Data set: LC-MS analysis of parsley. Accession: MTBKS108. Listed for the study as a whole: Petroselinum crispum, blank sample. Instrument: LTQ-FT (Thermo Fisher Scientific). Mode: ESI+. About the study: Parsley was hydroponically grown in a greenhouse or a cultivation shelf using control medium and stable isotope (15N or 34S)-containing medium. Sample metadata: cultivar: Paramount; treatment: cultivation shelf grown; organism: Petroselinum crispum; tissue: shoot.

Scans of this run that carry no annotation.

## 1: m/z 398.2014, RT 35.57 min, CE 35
114.973:4 162.983:3 182.867:4 189.130:2 200.987:16 219.117:25 231.129:3 258.138:10 258.931:25 276.946:2 294.310:18 295.077:100 312.372:5 313.079:7 362.929:10 379.400:2 380.455:11 381.124:3

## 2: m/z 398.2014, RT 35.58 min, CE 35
135.000:49 163.066:9 164.077:4 193.106:7 200.990:2 213.052:10 219.043:3 231.062:30 237.087:12 238.031:7 243.144:8 295.972:3 329.201:2 347.014:56 354.960:7 364.361:26 365.066:100 366.243:4 382.205:9 382.935:20

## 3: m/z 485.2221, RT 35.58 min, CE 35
146.882:32 147.900:14 162.920:16 173.019:12 191.064:14 258.174:9 303.725:13 306.085:16 308.340:27 309.241:10 317.093:11 320.930:55 323.017:10 324.004:15 338.982:100 339.947:27 353.165:42 353.989:35 355.158:17 356.981:11 371.170:11 377.136:37 415.306:10 442.176:10 456.188:27 466.721:10 467.450:25 468.288:59

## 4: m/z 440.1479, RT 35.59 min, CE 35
422.203:100 423.177:9

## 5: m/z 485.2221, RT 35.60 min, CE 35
144.980:12 146.880:65 162.950:20 173.224:5 180.221:4 191.131:22 285.173:3 287.156:21 288.241:4 304.999:18 308.294:11 308.988:39 320.753:100 323.121:14 334.200:4 338.378:24 339.118:66 353.045:41 362.973:3 403.108:3 427.480:6 431.297:3 441.083:3 449.286:8 466.407:14 467.096:15 475.663:3 476.331:4

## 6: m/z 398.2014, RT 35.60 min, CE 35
114.964:6 150.074:3 162.999:3 165.046:3 183.052:3 189.063:2 201.118:14 219.061:22 231.156:3 240.919:2 248.923:2 258.182:5 258.785:29 276.919:3 294.896:100 312.865:11 362.179:2 363.048:6 380.338:5 381.134:5

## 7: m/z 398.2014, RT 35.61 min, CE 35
130.992:3 134.996:43 163.022:9 164.031:2 193.129:6 213.062:10 219.067:3 231.013:30 237.053:14 238.039:3 243.051:7 296.010:3 329.054:4 346.416:9 347.131:39 354.922:4 364.245:16 364.914:100 366.148:6 382.293:8 382.997:16

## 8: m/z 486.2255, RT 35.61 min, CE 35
146.996:23 147.952:16 159.056:7 304.074:8 305.691:9 308.954:16 309.823:12 320.099:7 321.039:41 321.854:14 322.798:7 333.268:11 339.136:65 340.034:12 352.962:16 354.054:15 371.137:17 377.168:31 397.449:26 404.874:10 422.432:10 423.323:8 440.119:19 440.979:9 442.360:8 468.157:100 469.469:14 476.902:16

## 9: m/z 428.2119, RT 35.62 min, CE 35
135.014:100 149.889:3 186.859:3 213.098:32 231.068:54 243.060:20 265.234:4 266.136:4 269.021:3 282.190:4 288.275:4 295.153:73 296.233:20 312.234:6 329.082:19 346.388:10 347.135:52 364.863:48 366.038:3 381.068:3 382.208:5 384.393:5 392.166:10 393.217:4 409.275:17 410.314:22 411.168:6 418.442:3

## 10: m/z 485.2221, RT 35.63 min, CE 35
144.991:8 146.964:61 158.906:5 163.024:9 173.117:9 191.172:16 233.150:5 287.024:13 302.928:9 305.081:30 306.771:4 308.004:3 308.949:60 320.039:7 320.874:100 322.324:9 323.132:18 337.846:5 339.092:92 353.153:55 364.167:8 410.279:4 419.258:8 440.312:11 445.450:4 448.492:4 466.516:9 467.238:17

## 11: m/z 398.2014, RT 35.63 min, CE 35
115.004:6 150.083:3 152.931:2 162.950:3 165.142:3 183.019:5 200.929:20 219.126:28 230.992:5 240.976:3 248.870:2 257.731:3 258.816:39 265.917:4 276.931:2 294.298:22 294.990:100 312.857:17 357.022:2 362.274:2 363.094:10 379.096:2 380.348:7 381.101:6

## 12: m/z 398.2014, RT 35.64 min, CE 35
131.094:3 135.009:39 163.055:5 192.996:4 213.021:10 219.087:3 231.013:26 237.099:8 238.079:2 243.068:6 296.028:3 329.110:3 346.205:4 347.094:41 354.667:2 364.864:100 366.148:3 382.412:8 383.028:14

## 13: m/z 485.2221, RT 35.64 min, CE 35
147.158:34 163.111:22 191.021:15 300.373:13 301.942:12 306.066:21 308.349:20 309.994:31 320.245:27 320.907:39 322.063:34 324.224:21 335.359:15 339.011:97 339.915:62 353.076:27 353.960:14 357.129:15 358.165:14 371.095:22 376.927:15 400.247:13 419.968:29 450.361:25 456.283:13 467.471:45 468.212:100 476.490:16

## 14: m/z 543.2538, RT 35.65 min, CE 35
160.971:100 507.141:2 508.129:3 525.024:3

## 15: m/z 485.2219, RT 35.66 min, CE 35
144.979:10 146.912:60 159.069:5 162.992:14 173.072:5 191.027:7 223.029:3 241.190:3 284.898:2 286.914:16 289.161:2 302.949:5 305.070:32 306.055:3 309.128:31 320.118:20 320.980:100 322.283:6 323.084:8 338.886:76 353.135:32 365.163:3 418.899:4 420.040:2 466.514:6 467.191:11 476.317:4

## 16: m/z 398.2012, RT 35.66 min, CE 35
114.994:7 150.080:4 153.092:4 162.801:3 165.039:3 182.941:8 189.155:2 201.102:22 218.982:52 231.000:6 241.004:5 249.235:3 258.737:44 265.857:5 295.167:100 312.254:8 312.909:13 357.143:4 362.318:4 363.053:7 379.270:4 380.214:7 381.071:12

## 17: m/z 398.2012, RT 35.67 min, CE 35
135.055:47 163.075:2 193.088:3 213.013:11 231.079:28 237.085:4 243.101:6 329.181:3 346.385:5 347.009:44 354.955:4 364.238:12 365.051:100 366.240:3 381.829:4 382.894:22

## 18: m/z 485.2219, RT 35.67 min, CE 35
147.072:30 148.035:15 161.036:6 285.955:12 304.040:7 306.249:13 308.868:31 309.869:6 320.252:10 320.959:51 321.768:30 324.301:13 335.272:14 339.131:100 352.995:10 354.277:18 357.270:11 371.351:28 385.307:9 422.965:19 424.401:6 432.090:7 439.997:8 440.910:12 442.477:7 467.306:29 468.234:75 477.175:25

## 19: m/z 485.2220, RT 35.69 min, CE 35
144.074:3 144.941:10 158.966:5 160.949:3 162.846:25 173.073:7 191.182:6 241.175:3 250.932:3 268.955:2 287.168:7 302.866:14 304.993:29 306.341:3 307.733:6 308.896:53 320.383:30 321.041:71 322.345:4 323.181:7 333.197:6 338.868:100 353.081:25 396.933:3 438.043:3 440.344:3 466.849:28 475.866:8

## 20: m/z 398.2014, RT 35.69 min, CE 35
114.972:5 149.974:3 153.108:3 163.026:3 164.980:3 183.074:5 189.134:2 200.930:16 218.999:36 230.990:5 240.954:3 248.823:3 258.093:5 258.794:24 294.879:100 312.722:12 357.073:2 362.396:3 363.088:6 379.295:2 380.329:5 381.144:6

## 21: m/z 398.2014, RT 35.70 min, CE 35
135.051:38 163.090:3 213.073:7 231.053:23 237.052:4 243.165:6 329.157:2 346.986:39 364.864:100 366.165:4 382.335:6 383.010:15

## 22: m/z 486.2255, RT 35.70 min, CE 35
147.968:35 162.826:10 164.094:12 238.115:24 305.279:16 305.967:41 309.215:9 321.345:34 322.069:16 339.139:100 340.089:46 352.938:12 354.108:17 355.267:13 357.330:10 371.274:14 376.857:11 405.913:11 440.248:14 444.901:15 450.331:10 461.657:9 467.350:26 468.273:73 469.107:11 476.511:19 477.299:15 477.984:13

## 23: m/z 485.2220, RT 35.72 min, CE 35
144.173:2 145.163:9 146.972:51 162.846:23 176.827:3 191.150:4 286.690:7 294.236:3 302.938:7 305.158:21 308.289:20 308.949:32 320.788:100 322.078:5 322.869:12 338.359:13 338.971:81 353.163:14 466.205:4 467.053:22 476.419:4

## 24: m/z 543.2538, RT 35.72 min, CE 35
160.998:100 524.881:2

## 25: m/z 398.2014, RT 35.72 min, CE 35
115.043:5 132.957:2 150.039:4 153.168:3 162.963:4 164.942:3 180.908:3 183.011:8 189.115:3 201.007:21 219.100:54 230.976:7 248.918:4 258.786:34 265.222:3 266.003:3 294.859:100 312.828:11 357.131:3 362.225:2 363.092:6 379.238:5 380.405:11 381.166:3

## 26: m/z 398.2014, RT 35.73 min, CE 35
134.973:40 213.027:9 231.026:24 243.132:7 329.146:3 347.137:33 355.072:2 364.268:12 364.971:100 382.045:3 382.842:22

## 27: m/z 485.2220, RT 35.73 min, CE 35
145.043:7 148.068:15 151.925:7 219.189:7 238.224:10 299.960:12 304.074:12 309.788:9 320.702:21 321.853:29 329.392:7 339.030:100 340.064:21 353.243:21 354.239:6 405.442:9 411.304:17 415.446:8 421.316:10 423.265:6 438.982:8 440.479:6 442.387:16 467.323:8 468.233:40 473.790:8 475.542:10 477.198:18

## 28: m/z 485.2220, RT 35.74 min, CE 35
144.913:9 146.887:51 159.024:4 162.939:30 173.062:3 191.057:4 258.938:2 284.835:3 286.710:3 302.248:3 303.039:6 305.083:27 307.914:5 308.877:53 320.073:10 320.967:100 338.291:23 338.956:85 353.039:12 467.311:25 476.433:2

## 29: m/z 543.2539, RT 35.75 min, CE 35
160.986:100

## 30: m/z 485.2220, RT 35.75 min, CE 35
147.011:13 148.037:11 285.235:11 299.711:16 300.337:7 306.151:8 309.105:6 309.798:16 320.817:47 322.248:20 323.352:14 324.258:7 330.763:6 339.284:100 340.316:7 354.324:6 357.155:19 377.253:6 381.299:6 393.465:6 398.093:6 413.159:9 419.911:9 440.178:11 442.129:14 468.462:33 469.518:14 477.000:12

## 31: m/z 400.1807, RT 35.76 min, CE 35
135.018:35 212.962:9 231.087:22 243.072:5 346.913:38 364.867:100 382.360:6 383.017:15

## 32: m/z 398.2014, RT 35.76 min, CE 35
114.961:4 147.100:3 150.073:4 153.099:6 162.908:4 165.139:4 183.053:15 189.063:3 201.036:21 219.082:80 230.864:6 240.956:3 249.009:6 258.162:10 258.952:32 265.065:5 266.088:5 276.986:3 294.299:15 294.991:100 312.727:13 352.173:4 353.292:2 362.203:5 363.096:7 379.211:5 380.247:17 381.076:11

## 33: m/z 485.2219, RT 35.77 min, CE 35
144.940:13 146.943:74 158.948:6 162.011:3 162.967:24 173.137:4 176.939:3 191.130:4 285.137:2 286.958:6 303.028:11 304.984:41 308.835:52 320.362:35 321.030:100 339.105:97 352.965:10 448.903:2 466.076:3 467.135:16

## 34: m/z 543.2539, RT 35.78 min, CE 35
160.992:100

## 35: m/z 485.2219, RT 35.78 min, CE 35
147.071:19 148.097:6 209.013:7 297.252:10 305.997:8 310.024:23 320.842:35 321.961:40 322.761:6 332.965:5 339.140:100 340.140:22 353.178:5 356.938:13 365.142:5 383.225:12 405.170:5 411.144:7 421.036:14 425.660:26 427.041:12 441.736:9 449.838:7 450.498:6 458.350:8 468.411:30 469.508:8 476.983:14

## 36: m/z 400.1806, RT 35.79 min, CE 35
135.034:43 213.076:8 231.101:23 243.105:6 329.091:2 347.152:32 364.912:100 382.310:6 383.028:14

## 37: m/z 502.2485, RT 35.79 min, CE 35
259.241:29 310.284:11 320.703:13 322.147:14 327.273:28 338.094:18 340.121:43 347.965:14 368.242:11 369.098:14 370.219:22 371.234:16 373.052:24 376.962:12 410.419:14 413.869:19 424.211:30 427.069:48 429.510:14 433.332:17 456.301:23 458.286:42 466.287:31 471.313:12 479.933:17 484.216:100 485.336:45 493.882:59

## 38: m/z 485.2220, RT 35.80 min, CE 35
144.877:12 146.898:55 159.029:3 162.980:25 173.132:2 190.828:2 284.901:3 286.999:5 303.043:6 305.215:25 308.185:9 309.038:36 320.377:16 320.993:90 338.875:100 353.052:5 466.859:12

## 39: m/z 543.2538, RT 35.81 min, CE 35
160.989:100

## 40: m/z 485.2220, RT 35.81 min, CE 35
144.960:18 147.010:32 197.155:11 305.336:24 306.019:11 308.321:12 309.198:19 310.194:41 321.147:66 321.993:22 323.097:13 324.112:27 336.171:14 339.109:100 340.090:66 354.354:22 371.257:13 399.315:14 403.907:22 406.765:10 411.351:10 422.264:19 426.312:11 434.504:16 449.794:23 450.438:14 468.358:92 474.025:29

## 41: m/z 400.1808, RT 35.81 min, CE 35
126.949:2 134.996:52 213.016:11 230.991:28 243.138:7 329.155:3 346.375:6 347.025:44 364.427:32 365.028:100 382.286:10 383.047:17

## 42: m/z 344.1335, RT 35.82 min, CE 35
146.956:68 164.963:100 180.062:11 181.957:9 308.272:3 309.006:13 326.402:3

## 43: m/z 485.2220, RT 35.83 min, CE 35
145.005:9 146.919:42 158.938:4 162.990:14 269.108:2 285.010:2 287.119:3 303.145:5 305.027:24 308.152:6 308.874:31 320.812:100 322.104:2 322.920:7 337.766:3 338.383:3 338.992:69 353.009:5 466.057:2 467.084:8

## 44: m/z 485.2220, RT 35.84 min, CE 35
146.949:35 147.919:18 151.951:16 163.042:11 170.119:14 227.242:9 286.286:8 289.976:11 304.315:12 306.269:24 308.875:24 309.995:25 320.990:47 321.838:37 322.675:28 324.285:18 339.075:100 339.930:27 357.101:11 420.976:20 424.253:8 425.387:17 434.185:10 450.228:17 467.316:18 468.439:98 470.130:9 476.960:9

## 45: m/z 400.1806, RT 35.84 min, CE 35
117.030:2 135.003:42 213.051:9 231.092:23 243.161:6 347.093:35 364.882:100 381.913:4 382.895:20

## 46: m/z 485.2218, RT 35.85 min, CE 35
144.975:12 146.981:52 158.972:3 162.944:26 176.821:3 240.995:2 284.792:5 287.158:6 302.763:7 305.110:34 307.987:6 308.943:41 320.190:23 320.937:100 321.810:2 322.802:10 338.258:18 339.042:90 353.137:6 467.079:17

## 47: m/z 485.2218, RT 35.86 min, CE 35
145.187:14 146.916:18 147.923:16 152.021:12 162.844:12 170.053:16 286.236:11 302.943:10 305.216:21 306.084:9 309.055:20 320.781:41 321.836:62 323.050:17 337.921:10 339.148:95 339.961:11 403.766:11 420.396:9 425.796:12 432.159:12 434.014:10 449.227:10 450.494:13 467.279:11 468.278:100 469.792:13 476.833:17

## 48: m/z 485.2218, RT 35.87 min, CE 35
143.042:7 143.989:86 146.922:4 147.951:3 161.039:100 308.807:3 309.913:4 320.916:4 321.941:7 322.992:3 338.823:4 339.961:6 341.132:3 468.270:6 469.253:2

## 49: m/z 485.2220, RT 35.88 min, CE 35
144.922:7 147.031:49 159.043:3 162.993:20 191.147:4 285.005:3 287.108:6 303.067:9 305.044:29 308.215:7 308.885:39 320.806:100 322.068:3 322.895:5 338.958:91 353.082:5 466.529:4 467.221:6

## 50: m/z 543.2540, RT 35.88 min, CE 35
161.014:100 525.001:2

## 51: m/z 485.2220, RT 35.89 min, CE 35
144.947:8 147.034:13 148.077:5 163.009:10 170.194:7 223.212:4 266.140:4 306.253:13 308.735:11 309.927:5 317.172:7 320.818:22 322.027:18 323.218:5 338.330:10 339.098:32 340.095:14 356.256:7 357.325:4 389.246:5 397.481:5 404.110:6 411.122:4 424.444:5 441.996:23 450.381:27 467.161:6 468.254:100
